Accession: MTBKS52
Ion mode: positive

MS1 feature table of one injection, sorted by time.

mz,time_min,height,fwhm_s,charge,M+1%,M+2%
546.414,13.15,2.3e1,6,-,-,-
590.426,13.15,1.4e1,6,-,-,-
115.964,13.17,3.1e1,3,-,-,-
145.970,13.17,1.6e1,4,-,-,-
117.971,13.17,1.1e1,4,-,-,-
896.483,13.18,2.5e1,4,-,-,-
115.969,13.19,3.1e1,14,-,-,-
128.957,13.19,2.1e1,3,-,-,-
241.881,13.19,1.8e1,4,-,-,-
167.992,13.19,9.0e0,4,-,-,-
158.968,13.20,3.9e1,4,-,-,-
101.071,13.20,2.0e1,9,-,-,-
108.019,13.20,1.2e1,8,-,-,-
335.271,13.21,4.2e1,4,-,-,-
112.519,13.21,3.3e1,4,-,-,-
567.221,13.22,1.4e1,3,-,-,-
143.964,13.23,5.7e1,8,-,-,-
241.894,13.23,3.0e1,9,-,-,-
254.903,13.23,8.1e0,5,-,-,-
111.523,13.24,5.9e1,20,-,-,-
100.963,13.25,1.2e1,4,-,-,-
155.984,13.25,9.3e0,5,-,-,-
223.994,13.26,5.5e1,4,-,-,-
141.000,13.26,5.2e1,12,-,-,-
137.970,13.26,2.1e1,4,-,-,-
112.520,13.27,3.2e1,11,-,-,-
100.010,13.27,1.5e1,4,-,-,-
146.992,13.27,9.1e0,3,-,-,-
578.596,13.27,9.1e0,6,-,-,-
143.969,13.28,5.5e1,3,-,-,-
154.977,13.28,4.6e1,6,-,-,-
182.967,13.29,6.8e1,4,-,-,-
114.076,13.29,1.1e1,5,-,-,-
142.992,13.29,2.7e1,7,-,-,-
665.102,13.29,8.1e0,4,-,-,-
526.443,13.30,3.2e1,4,-,-,-
153.960,13.30,1.1e1,4,-,-,-
101.011,13.31,9.4e0,6,-,-,-
565.221,13.32,4.8e1,6,-,-,-
110.019,13.32,3.8e1,6,-,-,-
563.209,13.33,2.4e1,5,-,-,-
137.973,13.33,1.9e1,3,-,-,-
114.072,13.33,9.8e0,5,-,-,-
144.987,13.34,1.8e1,4,-,-,-
145.948,13.34,1.6e1,5,-,-,-
113.969,13.34,3.2e1,7,-,-,-
100.952,13.34,9.1e0,6,-,-,-
353.268,13.36,2.2e1,5,-,-,-
475.143,13.36,1.4e1,4,-,-,-
157.009,13.36,1.4e1,3,-,-,-
115.970,13.37,3.1e1,4,-,-,-
113.966,13.38,3.9e1,18,-,-,-
110.022,13.38,3.3e1,3,-,-,-
184.992,13.39,7.4e1,8,-,-,-
138.973,13.39,1.6e1,5,-,-,-
100.016,13.39,2.4e1,4,-,-,-
101.507,13.39,9.1e0,6,-,-,-
487.362,13.40,5.0e1,5,-,-,-
618.600,13.40,9.1e0,4,-,-,-
143.963,13.41,6.0e1,7,-,-,-
186.984,13.41,4.9e1,5,-,-,-
115.966,13.43,4.5e1,6,-,-,-
154.970,13.43,3.7e1,5,-,-,-
141.976,13.44,7.1e1,3,-,-,-
489.181,13.44,2.9e1,8,-,-,-
125.970,13.45,1.6e1,12,-,-,-
108.024,13.45,1.1e1,8,-,-,-
140.953,13.45,1.6e1,3,-,-,-
395.084,13.45,1.2e1,5,-,-,-
114.023,13.45,1.2e1,6,-,-,-
244.892,13.45,8.1e0,4,-,-,-
143.967,13.46,6.2e1,6,-,-,-
570.451,13.47,9.1e0,4,-,-,-
130.974,13.47,8.1e0,5,-,-,-
435.256,13.48,9.2e1,12,-,-,-
263.246,13.48,6.7e1,7,-,-,-
223.993,13.48,4.5e1,3,-,-,-
156.993,13.49,1.9e1,5,-,-,-
245.230,13.49,1.6e1,6,-,-,-
409.091,13.49,1.1e1,5,-,-,-
291.878,13.50,6.1e0,5,-,-,-
182.973,13.50,8.8e1,7,-,-,-
433.241,13.50,1.2e1,4,-,-,-
174.967,13.50,7.1e0,6,-,-,-
450.455,13.50,6.1e0,3,-,-,-
746.545,13.50,6.1e0,5,-,-,-
140.996,13.51,4.3e1,8,-,-,-
112.961,13.51,6.1e0,3,-,-,-
112.520,13.52,3.5e1,6,-,-,-
100.011,13.52,2.0e1,8,-,-,-
313.924,13.52,1.4e1,6,-,-,-
494.193,13.52,1.2e1,4,-,-,-
433.233,13.52,6.1e0,4,-,-,-
153.967,13.53,2.2e1,4,-,-,-
444.351,13.53,1.7e1,5,-,-,-
223.994,13.54,5.7e1,4,-,-,-
591.089,13.55,1.9e1,5,-,-,-
264.245,13.55,1.5e1,4,-,-,-
125.959,13.55,1.2e1,2,-,-,-
100.510,13.56,6.6e1,42,-,-,-
223.998,13.56,4.5e1,4,-,-,-
100.014,13.56,1.8e1,9,-,-,-
101.078,13.56,1.8e1,4,-,-,-
151.987,13.56,8.1e0,4,-,-,-
139.992,13.56,9.4e1,27,-,-,-
108.022,13.56,1.0e1,3,-,-,-
111.521,13.57,6.4e1,9,-,-,-
143.967,13.57,6.3e1,5,-,-,-
102.086,13.57,6.1e0,4,-,-,-
110.023,13.58,4.1e1,7,-,-,-
101.012,13.58,1.4e1,4,-,-,-
264.236,13.58,1.1e1,4,-,-,-
443.345,13.60,4.2e1,4,-,-,-
110.020,13.60,3.8e1,23,-,-,-
284.910,13.60,1.4e1,4,-,-,-
450.411,13.60,1.1e1,5,-,-,-
186.977,13.61,3.7e1,5,-,-,-
610.653,13.61,6.1e0,4,-,-,-
165.992,13.61,3.4e1,4,-,-,-
179.005,13.61,2.0e1,5,-,-,-
153.963,13.61,1.1e1,4,-,-,-
140.998,13.62,6.0e1,14,-,-,-
550.535,13.62,1.5e1,4,-,-,-
101.510,13.62,9.1e0,8,-,-,-
263.247,13.63,4.2e1,5,-,-,-
115.968,13.63,3.5e1,15,-,-,-
154.967,13.65,3.8e1,4,-,-,-
622.651,13.65,9.1e0,4,-,-,-
576.558,13.66,1.1e1,4,-,-,-
144.989,13.67,1.8e1,10,-,-,-
440.411,13.67,1.3e1,5,-,-,-
529.418,13.67,9.1e0,6,-,-,-
338.280,13.67,4.5e1,3,-,-,-
241.876,13.67,1.7e1,4,-,-,-
465.427,13.67,1.3e1,4,-,-,-
101.974,13.68,7.1e0,4,-,-,-
150.001,13.68,7.1e0,4,-,-,-
101.068,13.70,2.0e1,4,-,-,-
183.970,13.70,1.8e1,9,-,-,-
566.585,13.70,1.6e1,5,-,-,-
584.469,13.70,1.2e1,5,-,-,-
585.491,13.70,8.1e0,3,-,-,-
113.017,13.72,3.2e1,10,-,-,-
138.981,13.72,2.4e1,9,-,-,-
114.077,13.72,1.2e1,9,-,-,-
336.327,13.72,8.1e1,4,-,-,-
117.966,13.73,1.6e1,10,-,-,-
517.383,13.73,1.6e1,3,-,-,-
224.996,13.73,1.3e1,4,-,-,-
554.526,13.74,1.1e1,4,-,-,-
195.992,13.75,1.4e1,4,-,-,-
747.457,13.77,2.2e1,3,-,-,-
165.995,13.78,3.4e1,7,-,-,-
130.965,13.78,8.1e0,3,-,-,-
284.917,13.78,1.6e1,6,-,-,-
154.978,13.79,3.9e1,5,-,-,-
427.394,13.79,7.0e0,6,-,-,-
524.384,13.80,8.4e1,9,-,-,-
111.522,13.80,5.7e1,13,-,-,-
101.070,13.80,2.9e1,6,-,-,-
137.968,13.80,1.5e1,3,-,-,-
548.514,13.81,1.7e1,4,-,-,-
488.382,13.81,1.0e1,5,-,-,-
108.962,13.81,9.1e0,6,-,-,-
465.456,13.81,8.7e0,6,-,-,-
113.962,13.82,2.2e1,4,-,-,-
618.586,13.82,1.1e1,5,-,-,-
143.966,13.83,7.3e1,17,-,-,-
573.494,13.83,5.1e0,5,-,-,-
113.020,13.84,3.3e1,8,-,-,-
102.091,13.84,6.1e0,6,-,-,-
113.968,13.85,2.9e1,6,-,-,-
606.619,13.86,1.6e1,5,-,-,-
195.999,13.86,1.1e1,3,-,-,-
616.584,13.86,9.1e0,6,-,-,-
142.994,13.87,2.4e1,7,-,-,-
100.011,13.87,1.9e1,10,-,-,-
145.960,13.88,3.6e1,5,-,-,-
125.971,13.88,1.9e1,10,-,-,-
128.949,13.88,1.0e1,5,-,-,-
154.972,13.89,5.0e1,7,-,-,-
492.463,13.89,1.4e1,3,-,-,-
474.422,13.89,5.9e0,6,-,-,-
337.280,13.89,1.0e2,18,-,-,-
113.018,13.89,4.1e1,16,-,-,-
569.613,13.89,7.1e0,5,-,-,-
364.336,13.89,6.1e0,4,-,-,-
101.010,13.90,1.3e1,6,-,-,-
297.242,13.90,1.2e1,5,-,-,-
650.660,13.90,1.0e1,4,-,-,-
141.987,13.92,5.3e1,5,-,-,-
115.971,13.92,2.8e1,3,-,-,-
114.014,13.92,1.1e1,6,-,-,-
110.953,13.93,5.1e0,3,-,-,-
125.977,13.94,1.7e1,6,-,-,-
112.520,13.94,4.2e1,24,-,-,-
101.509,13.94,1.3e1,7,-,-,-
101.966,13.94,7.8e0,4,-,-,-
139.993,13.95,1.1e2,16,-,-,-
140.997,13.95,5.4e1,9,-,-,-
